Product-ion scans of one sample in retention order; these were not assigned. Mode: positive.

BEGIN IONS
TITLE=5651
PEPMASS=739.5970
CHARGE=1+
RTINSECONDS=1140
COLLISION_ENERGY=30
86.0962 72
124.9996 30
184.0730 999
END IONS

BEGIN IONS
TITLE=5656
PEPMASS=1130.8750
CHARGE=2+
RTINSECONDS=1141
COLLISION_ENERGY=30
556.5328 334
557.5361 142
578.5148 999
579.5195 215
702.5089 508
703.5115 205
761.5792 826
762.5822 365
1277.9238 121
1779.1184 128
END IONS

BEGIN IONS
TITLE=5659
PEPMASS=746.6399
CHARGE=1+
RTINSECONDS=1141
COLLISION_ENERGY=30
86.0962 74
124.9996 30
184.0730 999
END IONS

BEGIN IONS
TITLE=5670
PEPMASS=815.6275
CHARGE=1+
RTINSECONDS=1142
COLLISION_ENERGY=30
86.0964 63
124.9996 27
184.0728 999
END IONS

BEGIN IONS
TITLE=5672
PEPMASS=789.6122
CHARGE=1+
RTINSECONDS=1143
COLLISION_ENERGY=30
86.0962 86
124.9996 35
184.0730 999
END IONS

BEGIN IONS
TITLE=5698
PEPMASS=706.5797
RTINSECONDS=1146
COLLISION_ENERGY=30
86.0962 75
124.9996 30
184.0729 999
END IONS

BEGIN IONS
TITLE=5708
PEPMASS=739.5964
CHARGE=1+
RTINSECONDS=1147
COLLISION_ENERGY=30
86.0962 82
124.9997 31
184.0730 999
END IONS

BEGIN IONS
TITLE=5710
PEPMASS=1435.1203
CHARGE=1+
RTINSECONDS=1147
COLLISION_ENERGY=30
124.9996 38
184.0730 999
END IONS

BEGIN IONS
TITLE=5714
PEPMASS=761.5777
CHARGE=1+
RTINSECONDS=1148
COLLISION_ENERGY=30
86.0964 296
92.0075 138
92.0122 104
146.9814 999
184.0730 880
185.0765 362
186.0776 188
510.3973 113
556.5275 188
578.5145 417
END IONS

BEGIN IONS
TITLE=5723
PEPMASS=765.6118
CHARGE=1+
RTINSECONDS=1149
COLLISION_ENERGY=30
86.0962 72
124.9996 28
184.0730 999
185.0770 29
END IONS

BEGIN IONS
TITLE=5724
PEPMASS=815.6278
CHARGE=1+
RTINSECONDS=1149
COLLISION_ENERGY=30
60.0812 22
86.0962 75
92.0103 24
124.9998 24
184.0732 999
END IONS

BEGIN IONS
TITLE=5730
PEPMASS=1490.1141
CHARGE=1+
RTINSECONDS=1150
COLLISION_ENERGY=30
124.9995 51
184.0730 999
732.5494 23
758.5660 24
END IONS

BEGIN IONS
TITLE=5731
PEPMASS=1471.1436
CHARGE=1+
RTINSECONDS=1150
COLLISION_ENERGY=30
124.9996 45
184.0730 999
732.5483 35
739.5897 26
END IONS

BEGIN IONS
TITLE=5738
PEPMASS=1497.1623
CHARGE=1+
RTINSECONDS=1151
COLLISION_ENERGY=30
124.9993 56
184.0728 999
END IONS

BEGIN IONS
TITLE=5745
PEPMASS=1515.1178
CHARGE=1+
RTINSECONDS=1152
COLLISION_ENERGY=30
124.9991 45
184.0730 999
185.0768 59
END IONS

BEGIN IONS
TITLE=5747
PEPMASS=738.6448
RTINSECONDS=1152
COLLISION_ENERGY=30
86.0963 73
124.9996 35
184.0730 999
END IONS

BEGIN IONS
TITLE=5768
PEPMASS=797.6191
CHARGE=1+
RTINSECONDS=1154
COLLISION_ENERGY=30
86.0963 103
92.0115 26
124.9994 32
184.0728 999
689.8412 23
END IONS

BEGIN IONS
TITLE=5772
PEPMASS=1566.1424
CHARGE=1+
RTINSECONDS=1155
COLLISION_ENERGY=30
124.9990 43
184.0733 999
185.0755 27
END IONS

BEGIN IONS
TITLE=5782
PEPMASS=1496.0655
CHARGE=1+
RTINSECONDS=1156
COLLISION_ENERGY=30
124.9995 60
184.0729 999
185.0769 29
534.1158 21
732.5473 23
733.5571 24
1073.1464 22
1195.0200 21
1264.8156 23
1335.7590 22
END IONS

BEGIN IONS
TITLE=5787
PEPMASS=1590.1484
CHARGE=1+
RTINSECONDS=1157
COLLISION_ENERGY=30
124.9989 46
165.8476 25
184.0732 999
185.0764 34
204.5453 24
229.2198 24
240.6309 29
246.2686 26
246.4177 26
END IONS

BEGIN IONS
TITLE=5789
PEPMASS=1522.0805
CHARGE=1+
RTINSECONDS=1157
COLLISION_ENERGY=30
124.9997 50
184.0729 999
185.0757 53
198.0870 31
223.8084 29
267.6722 31
430.7788 32
694.6935 29
696.2944 35
724.8129 33
END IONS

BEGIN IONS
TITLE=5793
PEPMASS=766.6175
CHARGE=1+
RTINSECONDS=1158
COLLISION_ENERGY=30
86.0962 78
124.9992 27
184.0730 999
185.0770 69
625.5094 48
END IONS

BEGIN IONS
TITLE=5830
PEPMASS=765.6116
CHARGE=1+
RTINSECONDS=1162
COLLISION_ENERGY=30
86.0962 72
102.1272 29
124.9995 29
184.0730 999
624.4976 22
END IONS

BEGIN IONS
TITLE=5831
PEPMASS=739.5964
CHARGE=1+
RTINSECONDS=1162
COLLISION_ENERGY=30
86.0962 78
124.9991 28
184.0730 999
END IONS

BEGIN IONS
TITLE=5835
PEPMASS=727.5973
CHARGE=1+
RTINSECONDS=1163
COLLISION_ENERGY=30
86.0962 73
124.9996 27
184.0729 999
END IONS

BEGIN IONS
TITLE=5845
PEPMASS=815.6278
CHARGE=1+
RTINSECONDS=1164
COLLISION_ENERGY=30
86.0962 80
124.9995 32
184.0730 999
END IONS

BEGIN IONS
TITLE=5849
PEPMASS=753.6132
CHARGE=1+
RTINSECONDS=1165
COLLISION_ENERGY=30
86.0961 67
92.0087 20
124.9992 25
184.0730 999
END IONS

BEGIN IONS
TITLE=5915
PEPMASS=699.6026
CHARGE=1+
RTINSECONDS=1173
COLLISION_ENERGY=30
86.0964 51
124.9996 28
184.0729 999
END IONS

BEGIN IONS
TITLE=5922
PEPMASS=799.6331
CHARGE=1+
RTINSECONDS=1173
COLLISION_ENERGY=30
60.0808 25
69.9221 25
69.9609 28
86.0964 89
92.0090 36
177.1535 26
184.0728 999
185.0766 33
390.0059 33
END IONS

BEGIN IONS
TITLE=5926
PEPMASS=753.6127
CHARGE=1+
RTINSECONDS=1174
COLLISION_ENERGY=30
86.0962 70
124.9995 28
184.0730 999
END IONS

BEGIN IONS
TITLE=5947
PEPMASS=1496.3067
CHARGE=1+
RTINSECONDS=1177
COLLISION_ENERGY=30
124.9994 48
184.0728 999
185.0766 21
748.6592 62
END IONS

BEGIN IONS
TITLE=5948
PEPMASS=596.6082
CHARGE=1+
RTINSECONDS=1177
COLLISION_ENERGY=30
88.1118 999
92.0107 119
336.0748 20
347.7191 22
388.9710 22
393.6607 20
END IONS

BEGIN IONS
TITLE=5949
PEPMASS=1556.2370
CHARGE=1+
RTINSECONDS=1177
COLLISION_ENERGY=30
124.9990 46
184.0728 999
198.0892 25
633.9748 22
726.6113 23
808.5837 28
END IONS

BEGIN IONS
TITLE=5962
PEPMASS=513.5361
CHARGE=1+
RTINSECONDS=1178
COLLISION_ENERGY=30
92.0115 23
259.3126 107
271.3125 999
289.3231 123
513.5391 22
END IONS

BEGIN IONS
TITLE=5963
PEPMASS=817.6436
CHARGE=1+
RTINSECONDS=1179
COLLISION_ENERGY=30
86.0962 58
92.0098 56
102.1272 20
124.9997 36
184.0728 999
END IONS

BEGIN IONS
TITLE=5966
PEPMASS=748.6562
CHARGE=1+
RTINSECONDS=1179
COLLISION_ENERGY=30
86.0962 71
124.9993 27
184.0730 999
END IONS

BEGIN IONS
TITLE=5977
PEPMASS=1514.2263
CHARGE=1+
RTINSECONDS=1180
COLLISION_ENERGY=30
124.9992 43
184.0728 999
229.2438 23
895.6425 20
979.2997 22
1074.5603 24
END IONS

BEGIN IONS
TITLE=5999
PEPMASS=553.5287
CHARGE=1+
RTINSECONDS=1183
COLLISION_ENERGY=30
50.9596 45
51.0817 47
71.0253 57
145.0972 58
343.7855 53
440.5003 65
491.1773 69
553.5303 999
END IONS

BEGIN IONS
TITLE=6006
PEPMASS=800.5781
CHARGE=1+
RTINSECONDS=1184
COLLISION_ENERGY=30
57.0700 411
71.0854 483
85.1009 425
91.0543 455
119.0850 351
133.1011 425
184.0732 999
203.1793 742
603.3695 376
621.8634 445
END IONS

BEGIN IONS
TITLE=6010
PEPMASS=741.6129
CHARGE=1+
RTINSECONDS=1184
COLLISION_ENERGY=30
86.0961 69
124.9995 29
184.0729 999
END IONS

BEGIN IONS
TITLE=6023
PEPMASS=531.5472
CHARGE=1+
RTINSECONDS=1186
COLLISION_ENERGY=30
92.0082 67
167.9525 21
259.3125 93
271.3114 999
289.3233 87
END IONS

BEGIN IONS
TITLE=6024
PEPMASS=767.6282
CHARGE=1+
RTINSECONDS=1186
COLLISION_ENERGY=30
86.0962 79
124.9996 29
184.0729 999
END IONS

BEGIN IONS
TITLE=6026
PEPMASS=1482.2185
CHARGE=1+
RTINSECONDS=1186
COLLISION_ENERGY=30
124.9997 40
184.0730 999
741.6122 68
END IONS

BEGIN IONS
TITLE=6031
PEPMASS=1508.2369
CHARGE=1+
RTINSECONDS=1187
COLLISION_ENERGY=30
124.9995 61
184.0730 999
741.6055 31
767.6197 21
END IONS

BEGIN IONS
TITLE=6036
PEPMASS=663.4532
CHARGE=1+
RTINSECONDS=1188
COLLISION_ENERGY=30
55.0298 42
57.0700 91
92.0104 26
327.0764 58
383.1407 234
439.2019 569
495.2655 999
551.3282 395
607.3901 91
END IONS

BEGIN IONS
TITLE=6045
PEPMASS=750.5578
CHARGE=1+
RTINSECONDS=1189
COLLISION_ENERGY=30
88.1117 999
END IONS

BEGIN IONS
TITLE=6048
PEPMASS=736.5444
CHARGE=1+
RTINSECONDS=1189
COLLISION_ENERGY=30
74.0963 999
184.0726 74
495.2663 39
551.3261 22
END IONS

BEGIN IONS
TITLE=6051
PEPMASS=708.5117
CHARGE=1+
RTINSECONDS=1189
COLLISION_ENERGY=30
55.0297 39
57.0700 51
92.0117 24
383.1410 105
439.2017 383
495.2654 999
551.3280 498
607.3889 261
663.4514 100
END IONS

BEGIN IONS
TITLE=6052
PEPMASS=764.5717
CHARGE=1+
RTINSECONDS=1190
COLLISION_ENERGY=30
60.0809 39
102.1275 999
146.9815 43
END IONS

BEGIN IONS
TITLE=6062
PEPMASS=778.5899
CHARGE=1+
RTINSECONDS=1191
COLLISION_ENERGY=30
72.0805 23
74.0962 49
116.1431 999
184.0731 41
END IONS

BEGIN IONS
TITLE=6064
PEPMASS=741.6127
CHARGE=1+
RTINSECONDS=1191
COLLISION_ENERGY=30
86.0962 75
124.9992 30
184.0730 999
185.0768 143
END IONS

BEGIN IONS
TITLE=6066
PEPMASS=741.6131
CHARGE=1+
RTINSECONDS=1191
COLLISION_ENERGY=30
86.0962 76
124.9997 26
184.0730 999
END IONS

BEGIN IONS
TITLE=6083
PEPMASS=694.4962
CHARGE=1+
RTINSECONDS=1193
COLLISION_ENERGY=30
55.0296 68
57.0700 65
383.1372 81
439.2006 449
495.2657 999
551.3283 586
607.3898 450
662.8893 49
663.4530 95
687.0485 43
END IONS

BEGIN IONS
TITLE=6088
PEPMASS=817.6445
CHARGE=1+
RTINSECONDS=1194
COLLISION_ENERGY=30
86.0962 78
124.9997 29
184.0730 999
END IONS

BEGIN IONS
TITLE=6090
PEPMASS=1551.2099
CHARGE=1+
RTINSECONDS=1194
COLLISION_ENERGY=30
124.9990 40
184.0732 999
185.0762 49
198.0895 20
767.6194 29
784.5943 23
934.5629 24
936.5733 21
1048.9862 22
1491.0769 23
END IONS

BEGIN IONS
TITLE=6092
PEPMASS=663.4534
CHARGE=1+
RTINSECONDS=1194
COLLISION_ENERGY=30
55.0298 45
57.0700 85
92.0102 37
327.0772 54
383.1399 220
439.2040 609
495.2650 999
551.3272 375
607.3864 98
END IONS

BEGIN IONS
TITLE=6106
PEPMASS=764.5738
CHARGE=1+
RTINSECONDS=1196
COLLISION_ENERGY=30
60.0809 42
102.1275 999
END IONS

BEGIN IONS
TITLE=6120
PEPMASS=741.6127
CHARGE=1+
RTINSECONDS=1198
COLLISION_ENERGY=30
86.0963 72
124.9995 27
184.0730 999
END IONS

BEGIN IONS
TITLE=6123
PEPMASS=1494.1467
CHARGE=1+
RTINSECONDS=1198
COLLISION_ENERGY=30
124.9994 48
184.0729 999
734.5607 23
760.5795 33
END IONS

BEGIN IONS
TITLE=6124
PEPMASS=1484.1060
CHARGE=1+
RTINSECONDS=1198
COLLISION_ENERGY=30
124.9992 54
184.0730 999
734.5602 23
760.5721 22
END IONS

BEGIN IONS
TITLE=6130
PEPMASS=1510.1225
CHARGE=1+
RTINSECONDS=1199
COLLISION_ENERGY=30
124.9998 59
184.0728 999
185.0766 57
END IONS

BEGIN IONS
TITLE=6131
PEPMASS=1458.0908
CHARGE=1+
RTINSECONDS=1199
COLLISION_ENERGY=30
124.9992 52
184.0728 999
734.5602 50
END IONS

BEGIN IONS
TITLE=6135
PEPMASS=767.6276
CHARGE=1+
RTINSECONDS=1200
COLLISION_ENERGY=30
86.0962 74
124.9996 23
184.0730 999
END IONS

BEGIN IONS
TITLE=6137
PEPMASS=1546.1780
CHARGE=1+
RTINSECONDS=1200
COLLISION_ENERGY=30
124.9991 51
184.0730 999
786.5911 31
END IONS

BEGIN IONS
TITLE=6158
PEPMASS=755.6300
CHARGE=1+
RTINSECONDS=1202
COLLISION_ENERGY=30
86.0962 65
92.0102 21
124.9997 22
184.0729 999
END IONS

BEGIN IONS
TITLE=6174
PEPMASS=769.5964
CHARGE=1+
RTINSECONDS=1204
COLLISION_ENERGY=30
81.0697 23
86.0962 80
95.0852 22
124.9996 33
184.0730 999
185.0767 204
186.0775 50
628.5377 67
END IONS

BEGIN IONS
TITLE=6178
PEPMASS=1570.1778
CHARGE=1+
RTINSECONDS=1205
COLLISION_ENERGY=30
124.9994 51
184.0733 999
760.5883 31
END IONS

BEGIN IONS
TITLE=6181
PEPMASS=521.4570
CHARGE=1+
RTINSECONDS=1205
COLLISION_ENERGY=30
57.0699 999
69.0697 860
71.0852 835
83.0851 967
95.0857 544
109.1011 893
245.2821 479
301.0988 528
409.4357 681
461.9974 518
END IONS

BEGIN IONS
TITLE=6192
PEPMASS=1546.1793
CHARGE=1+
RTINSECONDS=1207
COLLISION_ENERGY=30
124.9994 59
184.0730 999
760.5850 27
786.6003 30
END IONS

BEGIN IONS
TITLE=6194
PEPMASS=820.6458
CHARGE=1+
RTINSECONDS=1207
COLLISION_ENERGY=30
86.0964 59
92.0106 74
125.0001 32
184.0729 999
END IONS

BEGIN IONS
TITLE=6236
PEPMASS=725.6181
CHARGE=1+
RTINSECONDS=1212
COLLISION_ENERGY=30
86.0961 72
95.0853 20
124.9995 34
184.0729 999
584.5587 131
END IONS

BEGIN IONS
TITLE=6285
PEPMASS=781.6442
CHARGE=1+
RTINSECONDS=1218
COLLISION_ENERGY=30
86.0965 77
92.0104 60
125.0001 27
184.0733 999
197.9639 21
210.9506 20
314.7310 22
348.3477 27
633.7308 25
END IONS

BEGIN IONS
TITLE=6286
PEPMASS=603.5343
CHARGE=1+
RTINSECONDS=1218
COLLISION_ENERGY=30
67.0539 793
69.0697 999
81.0696 834
83.0854 590
95.0852 922
109.1010 935
121.1012 919
135.1162 581
352.1126 541
603.5285 959
END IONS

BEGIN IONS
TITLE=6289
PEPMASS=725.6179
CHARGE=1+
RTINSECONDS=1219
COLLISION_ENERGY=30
86.0962 63
124.9995 24
184.0730 999
END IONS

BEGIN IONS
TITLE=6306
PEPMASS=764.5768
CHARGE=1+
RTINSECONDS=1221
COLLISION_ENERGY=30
60.0809 29
69.0698 21
92.0103 51
95.0852 21
102.1275 999
102.9781 21
184.0729 124
339.7356 23
387.2885 27
439.9770 21
END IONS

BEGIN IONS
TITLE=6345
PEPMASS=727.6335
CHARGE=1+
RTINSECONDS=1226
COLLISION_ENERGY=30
86.0962 67
124.9993 27
184.0730 999
END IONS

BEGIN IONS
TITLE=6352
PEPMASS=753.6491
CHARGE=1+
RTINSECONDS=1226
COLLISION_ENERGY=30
86.0962 69
124.9991 27
184.0730 999
END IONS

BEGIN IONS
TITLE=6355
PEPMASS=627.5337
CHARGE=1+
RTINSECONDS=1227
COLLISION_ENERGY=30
57.0698 999
71.0855 778
88.1117 868
92.0074 989
92.0123 743
104.9746 700
165.8862 638
421.7468 772
493.7479 660
585.8520 792
END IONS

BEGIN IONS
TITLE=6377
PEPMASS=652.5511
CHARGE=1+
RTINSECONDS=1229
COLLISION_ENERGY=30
88.1117 999
102.1276 613
116.1427 642
153.1777 517
213.0706 565
315.2617 568
END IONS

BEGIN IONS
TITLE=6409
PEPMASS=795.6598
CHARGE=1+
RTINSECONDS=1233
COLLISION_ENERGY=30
86.0962 72
124.9996 28
184.0730 999
185.0766 22
END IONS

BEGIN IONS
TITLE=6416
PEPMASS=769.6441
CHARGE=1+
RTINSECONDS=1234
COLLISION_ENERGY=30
86.0962 67
124.9995 25
184.0730 999
END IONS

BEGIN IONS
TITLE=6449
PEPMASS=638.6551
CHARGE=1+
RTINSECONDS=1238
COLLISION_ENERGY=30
60.0809 40
102.1275 999
END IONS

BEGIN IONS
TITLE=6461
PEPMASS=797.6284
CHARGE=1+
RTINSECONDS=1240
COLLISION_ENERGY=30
86.0963 88
124.9991 41
184.0730 999
185.0765 167
186.0771 45
END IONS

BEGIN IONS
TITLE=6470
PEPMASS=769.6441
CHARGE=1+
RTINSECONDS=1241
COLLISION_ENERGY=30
86.0961 70
124.9995 30
184.0729 999
END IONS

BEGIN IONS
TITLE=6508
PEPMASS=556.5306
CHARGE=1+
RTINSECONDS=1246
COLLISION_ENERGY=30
67.0543 568
69.0700 517
81.0695 688
83.0852 554
92.0067 509
95.0852 842
109.1005 474
121.1011 438
427.2926 301
556.5306 999
END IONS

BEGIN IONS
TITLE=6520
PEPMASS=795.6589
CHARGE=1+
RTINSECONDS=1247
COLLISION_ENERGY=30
76.9971 22
86.0964 70
92.0087 91
107.1322 23
120.8412 24
125.0000 29
133.1412 24
184.0728 999
271.3345 24
419.3928 26
END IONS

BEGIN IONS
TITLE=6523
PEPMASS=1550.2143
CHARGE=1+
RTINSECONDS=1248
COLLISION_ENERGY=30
124.9986 23
184.0731 999
185.0763 62
259.9361 21
310.3089 21
354.5051 21
516.7471 24
589.5123 28
789.6238 30
1085.8586 25
END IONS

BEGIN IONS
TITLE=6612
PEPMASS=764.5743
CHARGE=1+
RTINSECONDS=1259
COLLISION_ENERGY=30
92.0078 85
92.0134 46
102.1275 999
108.8452 32
117.9292 34
184.0732 83
186.0172 33
264.2675 74
407.1094 33
598.7427 40
END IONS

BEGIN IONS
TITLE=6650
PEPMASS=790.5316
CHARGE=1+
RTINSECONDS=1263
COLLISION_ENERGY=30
167.9794 298
184.0730 999
185.0766 222
185.9898 133
441.2365 108
463.2177 168
550.5659 101
605.5444 234
769.8011 105
790.5305 406
END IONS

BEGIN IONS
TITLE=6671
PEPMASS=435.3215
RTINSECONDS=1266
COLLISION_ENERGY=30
55.0548 590
92.0112 910
94.0903 788
283.9541 999
332.1675 775
END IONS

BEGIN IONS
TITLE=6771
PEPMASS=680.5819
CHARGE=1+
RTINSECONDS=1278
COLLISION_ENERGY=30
85.0332 312
88.1124 380
92.0086 999
102.1280 399
157.8678 314
164.2039 357
185.1009 357
463.7258 467
554.8372 416
END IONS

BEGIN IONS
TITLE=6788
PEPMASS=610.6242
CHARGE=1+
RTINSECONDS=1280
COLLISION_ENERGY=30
92.0073 31
92.0130 28
281.2947 263
282.2773 965
299.3057 340
309.3260 293
310.3091 999
311.3125 21
327.3368 330
565.5678 158
END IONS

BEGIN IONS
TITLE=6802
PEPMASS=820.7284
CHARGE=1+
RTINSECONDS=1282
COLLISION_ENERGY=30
60.0811 31
74.0966 36
86.0962 68
92.0091 23
120.9658 35
125.0000 35
164.0078 44
184.0731 999
679.5593 25
END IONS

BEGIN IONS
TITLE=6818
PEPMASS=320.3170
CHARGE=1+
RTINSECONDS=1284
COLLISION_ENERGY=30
57.0334 164
57.0699 121
60.0888 152
74.1044 144
81.0695 131
95.0852 127
96.0913 78
110.1075 104
264.2895 77
320.3163 999
END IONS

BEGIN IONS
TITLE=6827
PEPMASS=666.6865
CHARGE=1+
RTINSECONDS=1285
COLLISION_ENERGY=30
60.0809 38
102.1275 999
END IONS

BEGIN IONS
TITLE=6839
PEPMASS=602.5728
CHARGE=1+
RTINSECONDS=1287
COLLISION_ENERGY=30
81.0695 559
92.0094 546
95.0855 451
111.1155 435
160.9539 467
320.3151 948
339.2871 999
481.4195 572
584.5614 759
600.7056 514
END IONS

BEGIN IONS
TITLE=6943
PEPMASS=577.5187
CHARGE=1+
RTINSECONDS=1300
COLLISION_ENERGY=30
57.0699 863
67.0541 460
69.0697 599
71.0854 680
81.0698 491
83.0852 769
95.0850 853
97.1013 570
109.1009 720
577.5135 999
END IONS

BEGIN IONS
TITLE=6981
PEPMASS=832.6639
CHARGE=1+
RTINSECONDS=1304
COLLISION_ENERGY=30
81.0695 119
92.0057 182
92.0116 220
101.0006 111
109.1013 109
180.2056 120
401.1445 110
512.3511 109
547.4689 171
832.6644 999
END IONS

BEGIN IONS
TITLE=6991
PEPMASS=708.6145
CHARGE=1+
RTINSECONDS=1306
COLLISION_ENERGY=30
92.0101 999
143.9249 389
166.9363 331
527.1263 360
END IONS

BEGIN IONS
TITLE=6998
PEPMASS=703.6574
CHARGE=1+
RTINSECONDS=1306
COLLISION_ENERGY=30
60.0809 999
75.0367 36
92.0116 85
105.8829 38
141.9124 37
222.1242 38
334.9464 41
523.4944 43
END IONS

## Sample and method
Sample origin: Mus musculus
Mass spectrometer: Thermo Q Exactive Orbitrap
Sample: strain: 3T3-L1; material: differentiated adipocytes (cultured cells); treatment: iso-FA 16:0[D7] tracer; dose: 100 uM; time: 96 h; cobalamin: 500 nM; genotype: Bckdha knockout
Dataset: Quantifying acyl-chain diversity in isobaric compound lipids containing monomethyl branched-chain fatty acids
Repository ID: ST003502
